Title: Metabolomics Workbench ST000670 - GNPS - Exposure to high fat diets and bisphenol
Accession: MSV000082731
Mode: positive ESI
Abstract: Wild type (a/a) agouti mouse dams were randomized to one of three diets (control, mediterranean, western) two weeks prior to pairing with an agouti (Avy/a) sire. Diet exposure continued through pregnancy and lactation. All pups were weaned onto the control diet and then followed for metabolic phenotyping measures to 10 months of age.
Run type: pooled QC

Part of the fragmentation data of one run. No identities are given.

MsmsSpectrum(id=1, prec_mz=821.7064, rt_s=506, MZ=[815.6978, 184.0728, 821.7032, 762.6311, 797.6907, 638.6422], rel_int=[100, 44, 37, 4, 3, 3])

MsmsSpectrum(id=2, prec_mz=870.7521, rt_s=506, MZ=[870.7482, 821.7076, 815.7007, 821.6356, 762.6335, 794.6799, 812.6141, 638.6403, 184.0722, 632.6328, 783.5832, 59.0630, 812.6865, 821.5258, 811.5862, 838.6857, 614.6310, 763.6094, 650.6452, 837.6931, 821.5608, 762.4414], rel_int=[100, 62, 33, 19, 13, 11, 7, 7, 7, 5, 5, 4, 3, 3, 2, 2, 2, 2, 2, 2, 2, 2])

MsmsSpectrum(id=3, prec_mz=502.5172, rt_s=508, MZ=[478.3929, 492.4075, 413.2648, 251.0450, 391.2891, 502.5137, 363.1670, 436.3262, 419.2351, 307.1094, 475.2928, 107.0726, 419.2485, 492.3239, 391.2772, 363.1761, 492.3412, 89.0612, 88.1144, 149.0217, 475.3138, 107.0684], rel_int=[100, 96, 57, 45, 31, 26, 22, 22, 22, 18, 18, 14, 13, 9, 8, 8, 7, 6, 6, 5, 5, 4])

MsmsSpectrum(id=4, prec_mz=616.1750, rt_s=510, MZ=[429.3715, 616.1779, 165.0907, 557.1633, 429.2383, 205.1215, 163.1090, 191.1064, 580.5495, 149.0952, 581.5458, 478.3267, 289.2162, 598.5593, 581.5336, 441.3246], rel_int=[100, 76, 20, 14, 9, 7, 5, 4, 4, 4, 4, 3, 3, 2, 2, 2])

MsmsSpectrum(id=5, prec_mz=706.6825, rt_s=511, MZ=[706.6835, 670.6077, 680.6636, 59.0624, 663.4580, 607.3936, 630.6191, 495.2679, 680.5862, 551.3295, 369.3479, 264.2662, 654.6326, 662.6448, 680.4920, 381.2994, 604.6121], rel_int=[100, 62, 28, 20, 11, 5, 4, 4, 3, 3, 2, 2, 2, 2, 2, 1, 1])

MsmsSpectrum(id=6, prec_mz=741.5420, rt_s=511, MZ=[369.3517, 722.6115, 741.5422, 687.5679, 706.6823, 319.2270, 161.1326, 287.2717, 243.2102, 259.2438, 301.2152, 147.1163, 669.5630, 175.1478, 203.1786, 704.5992, 257.2255, 217.1935], rel_int=[100, 49, 35, 11, 10, 6, 4, 4, 4, 3, 3, 3, 3, 3, 3, 3, 2, 2])

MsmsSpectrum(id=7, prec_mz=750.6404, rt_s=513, MZ=[750.6407, 727.5638, 369.3512, 735.7361, 735.5698, 359.2185, 88.1132, 319.2281], rel_int=[100, 47, 19, 8, 3, 2, 1, 1])

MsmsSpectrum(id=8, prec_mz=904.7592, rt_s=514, MZ=[852.6844, 904.7559, 869.7215, 613.4820, 575.5045, 745.5978, 184.0729, 589.4859, 844.6811, 851.7090, 489.3585], rel_int=[100, 64, 14, 11, 10, 9, 9, 6, 4, 4, 3])

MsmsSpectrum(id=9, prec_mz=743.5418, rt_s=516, MZ=[743.5404, 739.6312, 739.5657, 726.6340, 369.3523, 698.6040, 370.3550, 726.5546, 359.2092, 599.4371, 726.6821, 727.5571, 282.2758, 613.4559], rel_int=[100, 67, 22, 15, 12, 9, 4, 3, 3, 3, 3, 2, 2, 2])

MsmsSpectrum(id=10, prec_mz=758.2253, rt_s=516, MZ=[758.2198, 503.1081, 299.0622, 429.0891, 281.0515, 355.0703, 415.0370, 359.0287, 341.0184, 221.0842, 239.0941, 743.5380, 149.0444, 225.0424, 295.1026, 344.9758, 755.8005, 184.0729, 741.1953, 147.0650, 326.9662, 285.0096], rel_int=[100, 23, 18, 16, 12, 9, 9, 8, 5, 3, 3, 2, 2, 2, 1, 1, 1, 1, 1, 1, 1, 1])

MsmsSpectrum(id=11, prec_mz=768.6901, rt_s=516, MZ=[763.6270, 764.1978, 763.2176, 768.6846, 758.2209, 763.1771, 299.0606, 88.1129, 184.0737, 301.0581, 310.3102, 357.0729, 302.0610, 433.0848, 616.1788, 300.0602, 508.1039, 429.0865, 355.0718, 359.0289, 303.0667, 415.0360], rel_int=[100, 40, 27, 22, 13, 10, 8, 7, 5, 4, 4, 4, 4, 3, 3, 3, 3, 3, 3, 3, 2, 2])

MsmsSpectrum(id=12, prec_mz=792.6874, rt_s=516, MZ=[792.6843, 763.6304, 88.1112, 768.6868, 764.1871, 763.2115, 768.5536, 768.5994, 603.5246, 493.3882, 310.3135, 184.0733, 769.1792, 758.2139, 641.5646, 763.1736, 768.5811, 369.3484, 769.1487, 627.5339, 577.5319, 495.4017], rel_int=[100, 38, 21, 18, 17, 13, 8, 6, 4, 4, 4, 4, 3, 3, 3, 3, 3, 2, 2, 2, 2, 2])
